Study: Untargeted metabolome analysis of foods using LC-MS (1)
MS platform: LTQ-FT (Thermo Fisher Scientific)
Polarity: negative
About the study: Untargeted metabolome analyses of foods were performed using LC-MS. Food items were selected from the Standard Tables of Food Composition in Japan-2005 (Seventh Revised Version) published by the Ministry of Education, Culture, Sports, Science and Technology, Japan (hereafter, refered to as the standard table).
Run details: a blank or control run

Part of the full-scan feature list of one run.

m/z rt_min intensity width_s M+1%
368.299 81.64 6.4e2 30 -
461.230 81.64 6.2e2 26 -
397.251 81.64 5.3e2 48 -
789.192 81.70 1.7e3 78 -
358.247 81.70 8.8e2 16 -
368.974 81.70 5.5e2 36 -
789.201 81.75 1.5e3 23 -
1381.039 81.75 1.2e3 46 -
613.792 81.81 1.8e3 20 -
394.586 81.81 9.7e2 26 -
329.231 81.81 7.3e2 23 -
475.209 81.92 1.0e3 75 -
227.164 81.97 5.3e2 43 -
313.236 82.03 1.7e3 87 -
311.221 82.03 1.3e3 58 -
482.421 82.03 6.2e2 49 -
394.611 82.08 8.8e2 46 -
502.229 82.08 7.6e2 13 -
424.959 82.13 9.3e2 20 -
243.195 82.13 5.9e2 100 -
445.217 82.19 6.5e2 201 -
476.974 82.24 2.0e3 29 -
380.973 82.24 1.2e3 16 -
329.231 82.24 1.0e3 52 -
331.246 82.30 1.9e3 62 -
424.949 82.30 9.9e2 42 -
255.195 82.30 8.4e2 159 -
312.170 82.35 5.6e2 58 -
613.834 82.40 1.9e3 29 -
784.435 82.40 1.3e3 16 -
424.952 82.40 1.2e3 55 -
786.432 82.40 8.7e2 26 -
514.159 82.40 5.6e2 32 -
1380.998 82.46 1.3e3 26 -
920.691 82.46 9.4e2 58 -
1104.816 82.46 8.7e2 54 -
502.207 82.46 8.7e2 64 -
690.561 82.56 2.0e3 52 -
354.216 82.56 5.9e2 71 -
394.590 82.67 9.8e2 20 -
331.247 82.72 2.1e3 51 21
285.205 82.72 1.2e3 113 -
243.195 82.72 8.2e2 49 -
1465.929 82.72 7.3e2 13 -
371.223 82.78 1.7e3 155 -
443.219 82.78 1.7e3 35 -
311.220 82.78 1.4e3 16 -
389.233 82.78 1.3e3 45 25
380.973 82.78 1.1e3 96 -
461.229 82.78 6.9e2 29 -
273.205 82.78 5.5e2 90 -
482.422 82.84 5.9e2 19 -
789.170 82.94 1.6e3 38 -
340.236 82.94 6.8e2 35 -
518.087 82.94 6.5e2 58 -
876.371 82.94 5.8e2 57 -
613.820 82.99 2.1e3 22 -
789.187 82.99 1.7e3 19 -
255.195 82.99 1.4e3 117 -
394.602 82.99 1.2e3 13 -
358.247 82.99 1.1e3 93 -
424.958 82.99 1.0e3 25 -
327.215 82.99 8.6e2 77 -
605.438 82.99 6.2e2 54 -
552.131 83.05 1.5e3 16 -
295.226 83.05 6.8e2 120 -
1110.738 83.05 6.5e2 32 -
784.435 83.10 2.0e3 16 40
550.134 83.10 1.7e3 25 -
794.464 83.10 1.4e3 19 -
804.492 83.10 1.3e3 16 38
620.173 83.10 1.2e3 16 -
854.473 83.10 1.0e3 16 -
490.125 83.10 6.6e2 12 -
520.083 83.10 5.4e2 54 -
313.236 83.15 2.0e3 87 -
613.795 83.15 1.9e3 55 -
394.594 83.15 1.2e3 77 -
424.942 83.15 1.1e3 58 -
920.684 83.15 8.4e2 39 -
368.287 83.15 5.2e2 64 -
789.159 83.20 1.6e3 48 -
403.249 83.20 1.5e3 159 -
552.420 83.20 1.3e3 29 -
690.507 83.25 2.0e3 22 -
613.786 83.25 1.9e3 22 -
789.147 83.25 1.4e3 19 -
311.221 83.25 1.4e3 28 -
340.237 83.25 7.3e2 29 -
359.259 83.31 1.2e3 61 -
297.242 83.31 8.5e2 48 -
789.133 83.31 6.1e2 29 -
285.205 83.31 5.8e2 70 -
285.027 83.31 5.2e2 89 -
407.262 83.36 1.8e3 103 16
339.197 83.36 1.7e3 174 -
315.252 83.36 8.2e2 73 -
460.352 83.36 7.4e2 54 -
313.218 83.36 5.7e2 45 -
325.218 83.42 1.2e3 189 -
